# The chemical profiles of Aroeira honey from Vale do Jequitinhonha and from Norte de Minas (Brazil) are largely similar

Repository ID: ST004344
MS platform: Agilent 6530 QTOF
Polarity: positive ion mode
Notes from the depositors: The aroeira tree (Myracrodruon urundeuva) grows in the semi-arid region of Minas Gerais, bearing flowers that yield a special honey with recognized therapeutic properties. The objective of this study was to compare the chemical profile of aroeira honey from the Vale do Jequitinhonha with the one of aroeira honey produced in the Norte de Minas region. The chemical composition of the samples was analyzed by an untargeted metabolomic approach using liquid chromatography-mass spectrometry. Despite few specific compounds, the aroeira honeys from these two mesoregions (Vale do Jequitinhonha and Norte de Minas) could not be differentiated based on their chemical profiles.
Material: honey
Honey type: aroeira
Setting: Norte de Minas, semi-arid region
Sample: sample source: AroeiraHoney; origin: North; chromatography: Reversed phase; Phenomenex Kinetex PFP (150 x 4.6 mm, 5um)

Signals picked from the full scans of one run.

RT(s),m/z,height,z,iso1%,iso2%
404,511.197,2.0e3,-,-,-
404,189.067,3.0e3,-,-,-
404,122.967,2.1e3,-,-,-
404,365.108,1.6e3,-,-,-
405,241.945,2.4e3,-,-,-
405,396.134,1.7e3,-,-,-
405,414.271,1.5e3,-,-,-
406,123.044,1.4e3,-,-,-
406,389.178,3.0e3,-,-,-
406,393.204,2.5e3,-,-,-
406,120.953,1.6e3,-,-,-
406,152.981,1.5e3,-,-,-
407,446.201,2.1e3,-,-,-
407,141.959,2.1e3,-,-,-
407,327.048,1.2e3,-,-,-
408,133.086,1.9e3,-,-,-
408,276.121,1.4e3,-,-,-
408,134.097,3.0e3,-,-,-
408,540.182,1.3e3,-,-,-
408,283.077,1.3e3,-,-,-
409,485.212,1.6e3,-,-,-
409,218.081,1.5e3,-,-,-
409,260.104,3.2e3,-,-,-
409,332.151,1.9e3,1,33,-
409,612.226,1.3e3,-,-,-
410,509.177,1.3e3,-,-,-
410,110.071,2.3e3,-,-,-
410,276.125,2.2e3,-,-,-
411,180.980,2.1e3,-,-,-
411,122.970,1.4e3,-,-,-
411,422.179,1.2e3,-,-,-
412,350.195,1.8e3,-,-,-
412,240.102,1.7e3,-,-,-
412,217.063,3.1e3,-,-,-
412,323.075,1.9e3,-,-,-
412,451.181,1.7e3,-,-,-
412,288.125,1.6e3,-,-,-
412,432.164,1.4e3,-,-,-
412,120.955,1.4e3,-,-,-
412,227.127,1.2e3,-,-,-
413,539.188,3.6e3,-,-,-
413,134.943,1.4e3,-,-,-
413,205.097,4.1e3,-,-,-
413,149.057,1.6e3,-,-,-
413,399.150,1.6e3,-,-,-
413,298.131,1.4e3,-,-,-
413,315.108,1.2e3,-,-,-
413,411.116,1.2e3,-,-,-
413,469.188,1.2e3,-,-,-
413,339.103,1.2e3,-,-,-
414,230.082,4.6e3,-,-,-
414,188.071,4.6e3,-,-,-
414,389.133,4.3e3,-,-,-
414,280.118,3.4e3,-,-,-
414,359.181,1.8e3,-,-,-
414,247.109,4.6e3,-,-,-
414,217.105,3.8e3,-,-,-
414,284.150,3.2e3,-,-,-
414,484.183,1.7e3,-,-,-
414,540.186,1.7e3,-,-,-
414,231.082,1.4e3,-,-,-
415,331.101,1.2e3,-,-,-
415,136.931,4.4e3,-,-,-
415,185.042,2.1e3,-,-,-
415,152.981,1.4e3,-,-,-
416,214.109,1.8e3,-,-,-
416,162.130,1.2e3,-,-,-
416,376.160,3.9e3,-,-,-
416,283.080,2.3e3,-,-,-
416,152.903,1.7e3,-,-,-
416,158.062,1.3e3,-,-,-
417,300.087,2.6e3,1,32,-
417,396.141,2.1e3,-,-,-
417,234.078,1.7e3,-,-,-
417,137.022,1.2e3,-,-,-
417,158.996,1.2e3,-,-,-
417,395.146,5.1e3,-,-,-
417,216.066,3.6e3,-,-,-
417,327.048,2.9e3,-,-,-
417,133.928,2.3e3,-,-,-
417,246.114,1.5e3,-,-,-
418,145.050,2.0e3,-,-,-
418,333.106,1.4e3,-,-,-
418,543.185,1.2e3,-,-,-
419,315.157,1.9e3,-,-,-
419,310.091,1.8e3,-,-,-
419,428.191,1.5e3,-,-,-
419,294.134,4.3e3,-,-,-
419,279.160,1.5e3,-,-,-
419,943.990,1.2e3,-,-,-
420,334.130,3.8e3,1,22,-
420,297.241,2.2e3,-,-,-
420,255.270,1.4e3,-,-,-
420,127.073,1.3e3,-,-,-
420,278.103,2.2e3,-,-,-
420,414.271,1.7e3,-,-,-
420,303.147,1.5e3,-,-,-
420,340.141,1.4e3,-,-,-
420,253.073,1.2e3,-,-,-
421,137.965,1.3e3,-,-,-
421,295.137,1.2e3,-,-,-
421,441.297,1.4e3,-,-,-
422,203.053,5.2e3,-,-,-
422,923.014,4.1e3,-,-,-
422,233.093,1.3e3,-,-,-
422,116.071,2.6e3,-,-,-
422,352.140,2.1e3,-,-,-
422,138.964,1.5e3,-,-,-
422,393.130,1.5e3,-,-,-
423,511.192,2.3e3,-,-,-
423,161.061,1.9e3,-,-,-
423,324.143,1.5e3,-,-,-
423,306.134,3.4e3,1,26,-
423,206.082,2.8e3,-,-,-
423,196.097,2.8e3,-,-,-
423,329.172,2.8e3,-,-,-
423,265.025,1.6e3,-,-,-
423,114.949,1.2e3,-,-,-
423,126.968,1.2e3,-,-,-
424,290.158,2.0e3,-,-,-
424,317.114,1.2e3,-,-,-
424,123.008,3.4e3,-,-,-
425,260.093,5.0e3,1,18,-
425,437.107,2.1e3,-,-,-
425,482.203,1.4e3,-,-,-
425,165.056,1.9e3,-,-,-
426,364.176,2.5e3,-,-,-
426,123.045,1.9e3,-,-,-
426,354.120,1.6e3,-,-,-
426,491.195,1.2e3,-,-,-
426,441.799,1.2e3,-,-,-
427,289.157,1.5e3,-,-,-
427,118.919,3.3e3,-,-,-
427,150.093,1.5e3,-,-,-
428,126.056,1.5e3,-,-,-
428,370.148,1.3e3,-,-,-
428,106.066,5.6e3,-,-,-
428,107.050,2.1e3,-,-,-
428,340.138,1.4e3,-,-,-
429,309.095,3.4e3,-,-,-
429,311.133,3.0e3,-,-,-
429,254.102,1.9e3,-,-,-
429,394.179,1.4e3,-,-,-
429,111.045,4.1e3,-,-,-
429,204.065,2.3e3,-,-,-
429,524.177,1.4e3,-,-,-
430,429.166,2.5e3,-,-,-
430,322.202,2.7e3,-,-,-
430,290.163,1.3e3,-,-,-
431,290.153,1.7e3,-,-,-
431,110.072,1.2e3,-,-,-
431,446.203,3.2e3,-,-,-
431,361.106,2.7e3,-,-,-
431,167.033,1.5e3,-,-,-
431,248.131,1.4e3,-,-,-
431,218.080,1.2e3,-,-,-
432,218.083,1.4e3,-,-,-
432,164.108,5.0e3,-,-,-
432,339.107,2.8e3,-,-,-
432,158.061,2.0e3,-,-,-
432,482.200,1.8e3,-,-,-
432,140.960,1.4e3,-,-,-
433,159.068,3.1e3,-,-,-
433,284.094,3.0e3,-,-,-
433,160.075,2.4e3,-,-,-
433,454.174,1.8e3,-,-,-
433,354.158,1.5e3,-,-,-
433,329.167,1.3e3,-,-,-
433,391.187,2.9e3,-,-,-
433,496.194,1.8e3,-,-,-
434,254.105,1.9e3,-,-,-
434,368.170,1.3e3,-,-,-
435,251.056,2.5e3,-,-,-
435,341.087,1.4e3,-,-,-
435,223.063,1.3e3,-,-,-
435,155.035,1.2e3,-,-,-
435,205.051,3.0e3,-,-,-
435,325.033,1.5e3,-,-,-
436,166.957,1.2e3,-,-,-
436,148.077,1.5e3,-,-,-
436,428.180,1.2e3,-,-,-
437,250.108,4.4e3,-,-,-
437,542.189,3.8e3,1,33,-
437,194.118,2.2e3,-,-,-
437,310.091,4.5e3,-,-,-
437,378.120,3.5e3,-,-,-
437,413.164,2.6e3,-,-,-
437,217.049,1.7e3,-,-,-
437,146.096,1.3e3,-,-,-
438,186.150,4.4e3,-,-,-
438,396.132,2.2e3,-,-,-
438,123.045,1.7e3,-,-,-
438,189.055,4.9e3,-,-,-
438,232.136,2.2e3,-,-,-
438,453.101,1.6e3,-,-,-
438,353.303,1.3e3,-,-,-
438,185.111,1.3e3,-,-,-
439,167.051,3.5e3,-,-,-
439,109.045,2.3e3,-,-,-
439,131.050,1.8e3,-,-,-
439,524.177,1.8e3,-,-,-
439,107.050,3.0e3,-,-,-
439,382.091,2.6e3,-,-,-
439,117.058,2.2e3,-,-,-
439,103.055,2.1e3,-,-,-
440,394.184,3.0e3,1,28,-
440,101.039,2.4e3,-,-,-
440,100.933,2.2e3,-,-,-
440,153.139,2.2e3,-,-,-
440,100.957,2.0e3,-,-,-
440,111.061,2.0e3,-,-,-
440,152.982,1.9e3,-,-,-
440,393.299,1.8e3,-,-,-
440,612.230,1.6e3,-,-,-
440,123.059,1.6e3,-,-,-
440,241.943,1.7e3,-,-,-
441,465.188,1.3e3,-,-,-
441,128.144,3.0e3,-,-,-
441,389.179,2.9e3,-,-,-
441,314.104,1.6e3,-,-,-
441,123.061,1.4e3,-,-,-
441,248.092,1.4e3,-,-,-
441,243.942,1.3e3,-,-,-
441,126.950,1.3e3,-,-,-
442,123.117,1.9e3,-,-,-
442,323.127,1.4e3,-,-,-
442,282.099,1.2e3,-,-,-
443,467.204,4.3e3,-,-,-
443,368.134,1.6e3,-,-,-
443,325.090,1.2e3,-,-,-
443,222.113,1.3e3,-,-,-
444,141.959,1.3e3,-,-,-
444,350.125,2.4e3,-,-,-
444,145.076,1.9e3,-,-,-
445,428.181,3.0e3,-,-,-
445,296.149,1.6e3,-,-,-
445,258.171,1.6e3,-,-,-
445,105.035,1.4e3,-,-,-
445,334.140,1.3e3,-,-,-
445,106.066,5.5e3,-,-,-
445,428.184,3.7e3,-,-,-
445,338.123,2.0e3,-,-,-
445,363.126,2.0e3,1,34,-
445,122.968,1.8e3,-,-,-
445,429.176,1.6e3,-,-,-
445,377.170,1.2e3,-,-,-
446,310.093,4.4e3,-,-,-
446,190.086,1.2e3,-,-,-
446,108.045,2.9e3,-,-,-
446,335.124,2.8e3,-,-,-
446,344.114,2.5e3,-,-,-
446,326.103,2.1e3,-,-,-
446,170.996,1.4e3,-,-,-
447,201.067,3.0e3,-,-,-
447,308.149,2.7e3,-,-,-
447,219.078,2.6e3,-,-,-
447,121.030,2.2e3,-,-,-
447,130.066,1.8e3,-,-,-
447,298.108,1.4e3,-,-,-
447,216.103,3.2e3,-,-,-
447,159.068,3.2e3,-,-,-
447,154.050,2.8e3,-,-,-
447,284.093,2.6e3,1,32,-
447,498.198,2.1e3,-,-,-
447,173.072,1.2e3,-,-,-
448,176.108,4.1e3,-,-,-
448,217.106,2.1e3,-,-,-
449,158.061,3.4e3,-,-,-
449,346.127,2.2e3,-,-,-
449,160.074,2.0e3,-,-,-
449,334.165,1.7e3,-,-,-
449,258.169,1.7e3,-,-,-
449,396.134,1.5e3,-,-,-
449,506.170,1.6e3,-,-,-
450,109.029,3.9e3,-,-,-
450,110.069,1.2e3,-,-,-
450,322.130,3.1e3,-,-,-
450,327.048,1.7e3,-,-,-
450,522.163,1.4e3,-,-,-
450,323.134,1.2e3,-,-,-
451,300.181,1.9e3,-,-,-
451,468.187,1.6e3,-,-,-
451,365.103,1.5e3,-,-,-
451,359.153,1.2e3,-,-,-
451,149.060,2.7e3,-,-,-
451,333.105,2.3e3,-,-,-
451,103.055,2.0e3,-,-,-
451,102.056,1.4e3,-,-,-
451,133.089,1.3e3,-,-,-
452,107.050,2.3e3,-,-,-
452,131.050,1.9e3,-,-,-
452,363.131,1.5e3,-,-,-
452,125.024,1.4e3,-,-,-
453,134.097,1.6e3,-,-,-
453,393.224,1.5e3,-,-,-
453,216.979,1.2e3,-,-,-
453,134.944,1.3e3,-,-,-
453,110.072,1.2e3,-,-,-
454,322.203,5.4e3,-,-,-
454,165.056,2.3e3,-,-,-
454,540.176,1.6e3,1,54,-
454,373.189,1.3e3,-,-,-
454,200.071,4.0e3,-,-,-
454,368.133,1.6e3,-,-,-
454,172.076,1.5e3,-,-,-
454,281.103,1.3e3,-,-,-
455,327.110,1.8e3,-,-,-
455,542.186,1.7e3,-,-,-
455,522.166,1.4e3,-,-,-
455,126.969,1.2e3,-,-,-
455,205.050,3.1e3,-,-,-
455,393.298,2.1e3,1,25,-
455,246.113,1.7e3,-,-,-
455,315.156,1.5e3,-,-,-
455,220.097,1.4e3,-,-,-
456,254.103,5.1e3,-,-,-
456,402.116,2.9e3,-,-,-
456,282.099,2.0e3,-,-,-
456,391.202,2.0e3,-,-,-
456,123.099,1.2e3,-,-,-
456,136.076,3.5e3,-,-,-
456,297.242,1.4e3,-,-,-
457,502.193,2.8e3,-,-,-
457,279.159,1.4e3,-,-,-
457,455.117,3.3e3,-,-,-
457,140.956,1.2e3,-,-,-
458,473.131,1.3e3,-,-,-
458,493.182,1.3e3,-,-,-
458,186.149,2.1e3,-,-,-
458,350.127,2.0e3,-,-,-
458,473.126,1.5e3,-,-,-
458,612.225,1.3e3,-,-,-
458,134.099,1.2e3,-,-,-
459,290.104,2.1e3,-,-,-
459,216.065,2.1e3,-,-,-
459,345.110,1.6e3,-,-,-
459,152.984,1.3e3,-,-,-
459,464.190,1.3e3,-,-,-
459,310.129,2.5e3,-,-,-
459,482.199,1.5e3,1,46,-
460,192.103,1.7e3,-,-,-
460,466.173,1.7e3,-,-,-
460,352.140,4.0e3,-,-,-
460,398.180,2.7e3,1,33,-
460,524.177,2.0e3,-,-,-
460,122.969,1.4e3,-,-,-
461,398.184,2.5e3,1,35,-
461,334.129,5.6e3,1,29,-
461,612.231,1.9e3,-,-,-
461,323.134,1.5e3,-,-,-
461,105.034,1.5e3,-,-,-
461,137.965,1.3e3,-,-,-
461,151.038,1.3e3,-,-,-
461,323.076,1.2e3,-,-,-
462,178.087,2.3e3,-,-,-
462,305.151,1.8e3,-,-,-
462,312.145,4.7e3,-,-,-
462,320.114,3.0e3,-,-,-
462,111.045,2.3e3,-,-,-
462,267.084,1.7e3,-,-,-
462,334.165,1.5e3,-,-,-
463,288.124,3.1e3,-,-,-
463,364.175,2.5e3,-,-,-
463,161.063,2.4e3,-,-,-
463,208.096,1.6e3,-,-,-
463,449.189,1.5e3,-,-,-
463,396.129,5.0e3,-,-,-
463,259.116,3.4e3,1,23,-
463,150.092,2.4e3,-,-,-
463,165.103,2.2e3,-,-,-
463,221.136,2.2e3,-,-,-
463,152.983,1.4e3,-,-,-
463,135.081,1.3e3,-,-,-
464,179.071,5.3e3,-,-,-
464,105.070,4.8e3,-,-,-
464,238.145,4.1e3,-,-,-
464,208.098,2.0e3,-,-,-
464,365.109,1.5e3,-,-,-
464,304.121,1.5e3,-,-,-
464,239.149,1.2e3,-,-,-
464,153.139,2.6e3,-,-,-
464,236.092,2.0e3,-,-,-
464,305.115,1.7e3,-,-,-
464,165.056,1.2e3,-,-,-
465,431.182,4.5e3,-,-,-
465,266.140,2.5e3,-,-,-
465,397.132,1.2e3,-,-,-
465,310.096,1.4e3,-,-,-
466,162.056,4.9e3,1,17,-
466,121.065,4.0e3,-,-,-
466,149.058,2.1e3,-,-,-
466,295.137,1.9e3,-,-,-
466,182.081,1.4e3,-,-,-
466,432.170,3.3e3,-,-,-
466,324.140,2.9e3,-,-,-
466,350.123,2.4e3,-,-,-
467,446.182,4.1e3,1,37,-
467,393.223,1.9e3,-,-,-
467,309.059,1.5e3,-,-,-
467,366.154,1.3e3,-,-,-
